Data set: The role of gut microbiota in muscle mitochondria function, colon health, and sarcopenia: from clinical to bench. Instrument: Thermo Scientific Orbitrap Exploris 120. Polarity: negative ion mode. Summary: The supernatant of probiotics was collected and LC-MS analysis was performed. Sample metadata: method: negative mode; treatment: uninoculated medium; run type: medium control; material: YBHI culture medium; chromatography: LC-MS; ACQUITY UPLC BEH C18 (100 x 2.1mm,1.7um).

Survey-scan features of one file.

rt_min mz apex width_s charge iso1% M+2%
0.36 275.1 3.7e6 3 - - -
0.37 259.1 1.5e8 4 1 15 1
0.37 519.2 1.5e7 4 1 31 5
0.41 87.0 2.0e7 5 - - -
0.42 182.0 1.1e7 3 - - -
0.43 283.3 2.6e7 3 1 20 -
0.43 240.0 8.3e6 3 - - -
0.43 281.2 5.6e6 2 - - -
0.44 255.2 4.7e7 3 1 18 -
0.44 258.0 1.9e7 4 - - -
0.44 151.0 1.1e7 3 1 8 -
0.44 282.1 7.9e6 3 - - -
0.44 227.2 4.5e6 3 - - -
0.44 107.1 3.9e6 3 - - -
0.44 102.0 3.8e6 3 - - -
0.44 127.0 3.3e6 2 - - -
0.45 287.1 1.8e7 3 1 15 -
0.45 199.2 1.6e7 3 - - -
0.45 149.0 1.3e7 3 1 10 -
0.45 298.2 6.5e6 3 - - -
0.45 155.1 5.5e6 4 - - -
0.45 198.1 4.7e6 3 - - -
0.45 108.0 3.9e6 3 - - -
0.45 247.0 3.8e6 3 - - -
0.45 163.0 3.6e6 3 - - -
0.45 231.1 3.2e6 3 - - -
0.46 259.1 2.5e8 2 - - -
0.46 171.1 2.3e7 3 1 12 -
0.46 228.1 1.7e7 3 1 12 -
0.46 180.1 9.3e6 3 - - -
0.46 184.1 5.9e6 3 1 14 -
0.46 95.0 5.4e6 2 - - -
0.46 316.1 3.9e6 3 - - -
0.46 169.1 3.8e6 2 - - -
0.46 225.1 3.4e6 3 - - -
0.47 129.1 1.9e8 3 1 6 3
0.47 260.1 8.4e7 3 1 22 3
0.47 519.2 7.3e7 5 1 35 8
0.47 157.1 3.3e7 3 - - -
0.47 275.1 3.0e7 2 1 23 8
0.47 293.2 2.3e7 3 1 18 4
0.47 309.1 1.8e7 3 1 20 -
0.47 569.2 7.1e6 3 - - -
0.47 179.1 5.5e6 2 - - -
0.47 233.0 4.2e6 3 - - -
0.48 535.3 1.2e7 2 1 33 -
0.48 241.1 1.0e7 2 - - -
0.49 203.1 6.1e6 3 1 9 -
0.49 318.2 5.1e6 3 - - -
0.49 305.0 3.8e6 3 1 11 -
0.50 80.9 4.3e7 4 - - -
0.50 78.9 3.8e7 4 - - -
0.50 348.1 1.0e7 3 1 19 -
0.50 256.1 5.8e6 3 - - -
0.50 143.1 5.6e6 2 - - -
0.50 213.1 5.2e6 3 - - -
0.50 553.2 3.5e6 3 1 30 -
0.53 190.1 5.0e6 5 - - -
0.54 115.0 1.6e7 5 - - -
0.54 242.1 1.3e7 3 1 15 -
0.54 234.1 8.1e6 5 1 12 -
0.54 124.0 6.5e6 3 - - -
0.54 153.1 5.6e6 3 - - -
0.55 527.3 6.9e6 3 1 29 6
0.55 286.1 6.7e6 3 - - -
0.55 290.2 5.4e6 3 1 16 -
0.56 169.1 7.5e7 3 1 8 -
0.56 199.1 4.0e7 3 - - -
0.56 200.1 1.8e7 7 1 10 -
0.56 156.1 8.5e6 7 - - -
0.56 187.1 6.0e6 3 - - -
0.56 155.1 4.0e6 3 - - -
0.56 125.0 4.0e6 3 1 6 -
0.56 281.1 3.4e6 4 - - -
0.56 167.1 3.3e6 3 - - -
0.56 231.1 3.2e6 3 - - -
0.58 203.1 2.4e7 3 1 10 -
0.58 269.1 3.5e6 8 1 15 -
0.58 195.0 3.3e6 4 - - -
0.59 233.1 2.1e7 5 - - -
0.59 325.1 1.2e7 3 1 19 -
0.60 218.0 4.0e6 6 - - -
0.62 164.0 3.6e6 5 - - -
0.63 111.0 2.1e8 3 1 5 2
0.63 230.1 1.3e7 4 - - -
0.63 262.1 8.1e6 3 - - -
0.63 283.1 7.1e6 4 - - -
0.63 245.0 6.6e6 3 - - -
0.63 299.2 6.4e6 4 1 16 -
0.63 238.1 5.0e6 4 - - -
0.64 356.1 3.9e6 3 - - -
0.65 272.1 1.4e7 3 - - -
0.65 115.1 7.1e6 5 - - -
0.65 242.1 5.4e6 3 1 12 -
0.65 217.1 4.7e6 3 - - -
0.65 187.1 4.4e6 4 - - -
0.65 185.1 4.0e6 7 - - -
0.66 226.1 1.7e8 3 1 11 3
0.66 186.1 1.5e7 7 - - -
0.66 101.0 1.4e7 6 1 5 -
0.66 129.0 7.9e6 5 - - -
0.67 260.1 4.2e7 3 1 15 -
0.67 153.1 1.4e7 3 1 8 30
0.67 142.1 7.6e6 7 1 8 -
0.67 85.0 3.2e6 5 - - -
0.68 219.1 3.6e7 4 1 12 -
0.68 165.1 2.0e7 5 - - -
0.68 73.0 6.1e6 4 1 4 -
0.68 183.1 5.9e6 4 - - -
0.68 285.2 3.7e6 10 1 14 -
0.69 240.1 8.4e7 5 1 12 -
0.69 263.1 8.5e6 4 1 15 -
0.69 249.1 6.8e6 2 - - -
0.69 269.0 4.0e6 3 1 14 -
0.70 235.1 1.7e7 4 1 11 -
0.71 295.1 4.1e7 4 1 15 3
0.73 168.1 9.5e7 7 1 9 -
0.73 249.1 1.5e7 4 - - -
0.73 150.1 1.0e7 7 - - -
0.73 274.1 8.9e6 4 - - -
0.73 166.1 6.8e6 7 - - -
0.73 333.1 3.3e6 4 1 25 -
0.76 162.1 4.8e6 5 - - -
0.77 216.1 7.0e6 11 - - -
0.77 215.1 5.8e6 10 - - -
0.78 244.1 2.8e7 4 1 10 -
0.78 212.1 2.5e7 4 1 11 5
0.78 153.1 8.9e6 4 - - -
0.78 121.0 7.9e6 6 - - -
0.78 234.1 7.3e6 13 - - -
0.78 183.1 5.4e6 4 1 18 -
0.79 131.1 1.4e7 7 1 7 -
0.80 428.2 3.6e6 13 1 19 -
0.85 387.1 8.9e6 4 1 20 -
0.85 161.1 4.5e6 12 - - -
0.86 87.0 8.0e8 6 - - -
0.87 271.1 1.7e7 3 - - -
0.88 201.0 3.3e6 12 - - -
0.89 274.1 8.6e6 5 1 18 -
0.89 362.1 3.5e6 3 - - -
0.91 210.1 7.5e6 5 1 10 -
0.97 87.0 9.9e8 9 1 3 1
0.97 197.0 1.3e7 15 1 7 -
0.97 249.1 3.8e6 4 - - -
0.98 95.0 3.2e7 9 - - -
0.99 361.0 3.4e6 5 - - -
1.00 375.1 9.6e6 5 1 18 4
1.01 321.1 1.7e7 6 1 14 5
1.01 337.2 1.6e7 7 1 18 -
1.01 503.1 6.4e6 5 1 26 -
1.01 292.1 4.4e6 5 1 5 -
1.05 233.1 5.0e7 5 1 11 -
1.06 249.1 2.0e7 6 1 12 -
1.08 420.1 3.5e6 5 1 23 -
1.10 280.0 3.9e6 11 - - -
1.11 311.1 7.4e6 7 1 18 -
1.11 200.1 5.5e6 17 - - -
1.12 170.0 3.7e7 11 1 6 -
1.12 113.0 3.5e6 6 - - -
1.15 210.1 3.7e7 5 1 10 2
1.20 126.0 2.6e7 12 - - -
1.20 117.1 1.3e7 13 1 5 -
1.20 147.1 5.1e6 14 1 7 -
1.25 235.1 5.3e6 5 - - -
1.30 134.0 6.9e7 7 1 6 -
1.30 172.0 5.8e6 5 - - -
1.30 276.1 4.4e6 8 - - -
1.31 243.1 4.9e7 7 1 11 -
1.31 111.0 4.0e6 7 - - -
1.33 279.0 3.0e8 6 1 10 -
1.33 281.0 9.9e7 6 1 10 1
1.33 312.1 1.5e7 8 1 14 -
1.33 314.1 5.1e6 8 1 15 -
1.40 327.1 7.6e6 5 1 14 21
1.40 236.1 5.5e6 8 1 14 -
1.41 92.9 3.9e6 22 - - -
1.43 135.0 6.3e7 7 1 5 -
1.43 171.0 1.5e7 7 - - -
1.43 161.0 1.3e7 10 - - -
1.43 173.0 4.5e6 7 - - -
1.50 302.1 8.4e8 6 1 10 -
1.50 304.1 2.6e8 6 1 11 1
1.50 326.1 3.5e6 7 - - -
1.51 240.0 1.2e7 3 1 7 28
1.51 192.1 6.6e6 5 - - -
1.51 322.1 5.6e6 4 1 12 -
1.51 257.1 4.1e6 10 1 17 -
1.51 168.1 4.1e6 6 - - -
1.52 113.0 3.7e6 7 1 9 -
1.54 271.1 1.5e7 3 - - -
1.58 273.1 6.1e6 6 1 10 -
1.72 277.2 5.2e7 3 1 18 -
1.72 236.1 1.1e7 3 1 13 -
1.72 188.1 7.8e6 3 1 7 -
1.72 313.1 3.8e6 4 1 15 -
1.73 269.1 6.0e7 6 1 12 -
1.73 192.1 3.7e7 3 1 11 4
1.73 202.1 3.2e7 3 1 8 3
1.73 185.0 2.8e7 3 1 8 -
1.73 271.1 2.1e7 5 1 10 -
1.73 206.1 2.0e7 3 1 11 -
1.73 227.0 1.8e7 3 1 8 4
1.73 241.1 1.3e7 3 1 9 -
1.73 257.1 1.1e7 3 1 11 -
1.73 287.1 7.3e6 3 1 21 -
1.73 451.3 3.7e6 3 1 29 8
1.73 324.1 3.4e6 3 - - -
1.74 341.1 5.9e7 4 1 25 4
1.74 309.1 2.2e7 3 1 13 -
1.74 343.1 2.0e7 4 1 14 3
1.74 161.0 1.5e7 7 - - -
1.74 378.2 1.2e7 3 1 22 -
1.74 295.1 1.1e7 3 1 16 6
1.74 273.1 8.3e6 4 1 13 19
1.74 311.1 7.7e6 3 - - -
1.74 342.1 7.6e6 4 1 33 -
1.74 380.2 3.9e6 5 1 14 -
1.74 181.0 3.5e6 3 - - -
1.74 303.1 3.5e6 3 - - -
1.74 249.1 3.2e6 3 - - -
1.75 133.1 8.0e7 4 1 6 -
1.75 328.2 1.8e7 5 1 17 2
1.75 233.1 1.4e7 7 1 12 -
1.77 103.0 5.5e6 4 1 5 -
1.78 326.1 2.6e7 4 1 13 -
1.78 360.2 5.6e6 5 1 17 -
1.79 290.1 1.1e7 4 - - -
1.79 220.1 6.7e6 3 1 12 17
1.79 140.0 6.3e6 3 - - -
1.80 527.3 9.0e6 7 1 32 -
1.83 263.1 5.2e7 3 1 15 1
1.83 422.2 9.1e6 3 - - -
1.83 174.0 8.9e6 8 - - -
1.83 458.1 4.8e6 3 1 29 30
1.83 250.1 4.5e6 3 1 14 -
1.84 243.2 1.1e8 5 1 13 1
1.84 158.1 2.7e7 4 1 9 -
1.84 87.0 1.1e7 11 - - -
1.84 335.1 6.8e6 4 1 14 -
1.85 261.1 6.8e7 4 1 12 -
1.85 423.2 5.6e6 4 - - -
1.85 299.1 5.6e6 5 1 17 25
1.85 117.0 4.0e6 6 1 3 -
1.87 215.0 3.3e7 7 1 7 -
1.87 217.0 1.1e7 7 1 7 2
1.87 441.2 4.4e6 3 1 18 -
1.87 113.0 3.4e6 14 - - -
1.88 178.1 1.9e7 3 - - -
1.88 316.2 7.7e6 5 1 19 -
1.88 179.1 7.6e6 7 - - -
1.88 266.1 4.6e6 3 1 11 -
1.89 388.2 2.1e7 4 1 21 -
1.89 183.1 1.1e7 3 - - -
1.89 188.1 4.9e6 7 1 8 -
1.89 184.1 4.2e6 3 - - -
1.90 176.0 1.1e7 3 - - -
1.90 424.2 9.5e6 4 1 21 -
1.90 231.1 5.1e6 3 - - -
1.91 364.2 3.5e6 5 1 15 -
1.92 172.1 3.2e7 3 1 8 -
1.92 328.2 1.2e7 5 1 17 5
1.92 130.1 4.7e6 4 - - -
1.92 279.1 3.9e6 3 - - -
1.93 312.2 1.6e7 6 1 17 29
1.94 327.1 1.5e7 3 - - -
1.94 89.0 1.4e7 19 - - -
1.94 98.0 1.0e7 23 - - -
1.94 177.0 6.0e6 7 - - -
1.94 170.1 3.8e6 3 - - -
1.95 354.2 1.6e7 4 1 20 2
1.95 390.2 8.4e6 4 1 20 -
1.97 229.2 1.5e8 2 - - -
1.97 190.1 1.8e7 3 1 8 4
1.99 229.2 3.6e8 3 1 12 1
1.99 459.3 2.1e7 3 1 25 7
1.99 207.1 1.6e7 4 1 10 -
1.99 259.1 8.5e6 3 - - -
1.99 388.2 7.5e6 3 - - -
1.99 265.1 3.4e6 5 - - -
2.00 372.2 8.9e6 3 1 20 -
2.00 408.1 4.3e6 3 - - -
2.03 302.2 6.6e6 3 1 32 4
2.03 334.2 5.9e6 3 1 21 -
2.03 453.3 3.2e6 4 1 23 -
2.04 425.2 6.5e6 5 1 26 24
2.04 406.1 5.7e6 3 1 22 -
2.04 170.1 5.3e6 4 1 6 -
2.05 247.1 3.4e7 3 1 10 4
2.06 354.2 2.5e7 3 1 19 2
2.06 390.2 1.3e7 3 1 18 -
2.06 392.2 4.5e6 3 1 19 -
2.09 326.2 5.5e6 3 1 15 -
2.09 364.2 5.0e6 5 1 17 -
2.11 151.0 1.9e7 5 1 6 -
2.11 372.2 7.0e6 5 1 16 -
2.12 328.2 3.8e6 4 1 17 -
2.13 374.2 5.5e6 4 1 22 26
2.13 144.1 3.4e6 5 - - -
2.14 417.2 2.2e7 3 1 20 3
2.14 293.2 1.7e7 5 1 16 2
2.14 344.2 1.1e7 7 1 17 -
2.14 235.1 1.0e7 3 1 12 -
2.15 267.1 2.4e7 4 1 11 2
2.15 300.2 1.1e7 5 1 16 -
2.16 425.3 1.6e7 3 1 23 -
2.16 320.2 1.1e7 3 1 19 -
2.16 503.3 9.0e6 3 1 32 7
2.16 634.3 4.5e6 3 1 42 9
2.19 215.1 3.6e7 3 1 12 -
2.19 265.1 1.1e7 3 1 13 -
2.19 556.3 6.9e6 4 1 34 7
2.20 275.1 5.2e7 3 1 15 -
2.20 551.2 9.7e6 3 1 29 -
2.21 89.0 2.1e8 4 1 4 1
2.21 187.0 1.6e7 4 1 7 -
2.21 616.3 9.0e6 3 1 36 7
2.21 186.0 4.2e6 4 - - -
2.21 318.1 3.8e6 3 1 18 -
2.22 340.2 3.4e7 3 1 17 -
2.22 376.2 9.7e6 3 1 18 30
2.22 681.4 5.1e6 3 1 40 -
2.23 122.0 8.0e6 3 1 6 -
2.24 409.2 1.1e7 5 1 22 -
2.24 402.1 3.7e6 3 - - -
2.25 229.1 6.7e6 4 1 11 -
2.26 213.1 1.6e7 3 1 11 -
2.26 286.2 1.1e7 5 1 15 -
2.28 330.2 3.9e7 4 1 16 2
2.28 489.3 2.8e7 5 1 28 5
2.29 483.2 1.0e8 3 1 26 4
2.29 242.1 3.6e7 3 - - -
2.29 572.3 1.3e7 3 1 28 5
2.29 279.1 7.6e6 6 1 17 -
2.29 731.4 7.5e6 3 1 38 12
2.29 164.1 6.6e6 3 1 10 -
2.29 197.1 6.2e6 3 1 11 -
2.29 471.3 4.4e6 4 1 33 -
2.29 528.3 3.4e6 3 1 20 -
2.30 155.0 9.8e6 3 1 7 -
2.30 556.2 6.4e6 3 1 27 -
2.30 111.0 4.3e6 3 - - -
2.31 314.1 1.9e7 3 1 15 -
2.31 265.1 8.2e6 3 1 15 -
2.31 745.4 6.5e6 3 1 40 9
2.32 227.1 2.0e7 4 1 11 -
2.34 887.5 6.2e6 6 1 55 17
2.34 431.2 4.5e6 3 1 24 -
2.34 245.1 4.0e6 5 1 11 -
2.35 362.1 5.1e6 3 1 14 26
2.35 103.0 3.2e6 3 - - -
2.36 326.2 2.6e7 3 1 16 -
2.36 235.1 1.4e7 3 1 12 -
2.36 558.3 5.7e6 3 1 28 11
2.36 653.4 3.2e6 3 1 33 -
2.37 201.1 6.4e7 3 1 10 -
2.37 231.1 5.3e7 5 1 12 -
2.37 519.2 2.3e7 3 1 26 8
2.37 586.3 2.0e7 3 1 31 9
2.37 491.2 7.9e6 3 1 24 3
2.37 187.1 4.7e6 5 - - -
2.37 576.3 4.3e6 3 1 28 9
2.39 259.1 7.5e7 3 1 10 10
2.39 221.1 1.5e7 3 1 12 -
2.39 572.2 1.2e7 3 1 28 -
2.39 305.1 7.9e6 3 1 15 -
2.40 312.2 1.6e7 3 1 14 -
2.40 316.2 1.3e7 7 1 14 7
2.40 286.2 1.1e7 4 1 14 -
2.40 251.1 6.3e6 4 1 14 -
2.41 300.2 6.0e6 7 1 14 7
2.43 130.1 5.9e6 5 - - -
2.44 219.1 5.4e6 3 - - -
2.45 227.1 1.1e8 2 1 18 -
2.46 455.2 1.1e8 3 1 22 4
2.46 540.3 9.3e6 4 1 30 -
2.46 347.1 4.8e6 3 - - -
2.46 183.1 3.8e6 3 - - -
2.47 291.1 3.5e6 4 1 13 -
2.50 459.2 1.3e7 5 1 26 -
2.50 241.1 1.3e7 4 1 14 -
2.50 407.2 5.0e6 5 1 18 -
2.51 326.2 1.2e7 5 - - -
2.51 429.2 3.4e6 4 1 18 -
2.52 163.1 6.1e6 3 - - -
2.52 745.4 3.8e6 3 1 47 12
2.53 383.2 5.1e7 4 1 21 3
2.53 119.0 2.4e7 7 1 4 1
2.53 251.1 7.2e6 3 1 13 -
2.54 231.1 2.2e7 4 1 11 -
2.54 342.2 7.9e6 5 1 15 -
2.54 516.2 5.4e6 7 1 27 -
2.54 411.2 4.6e6 4 1 18 -
2.55 441.2 9.8e6 5 1 22 4
2.58 241.1 1.4e7 3 1 13 -
2.59 164.1 4.6e7 3 - - -
2.59 213.1 9.2e6 5 - - -
2.59 286.2 6.7e6 5 1 16 -
2.61 391.2 1.0e7 3 1 20 -
2.61 625.3 7.0e6 4 1 33 10
2.61 431.2 5.7e6 3 1 15 -
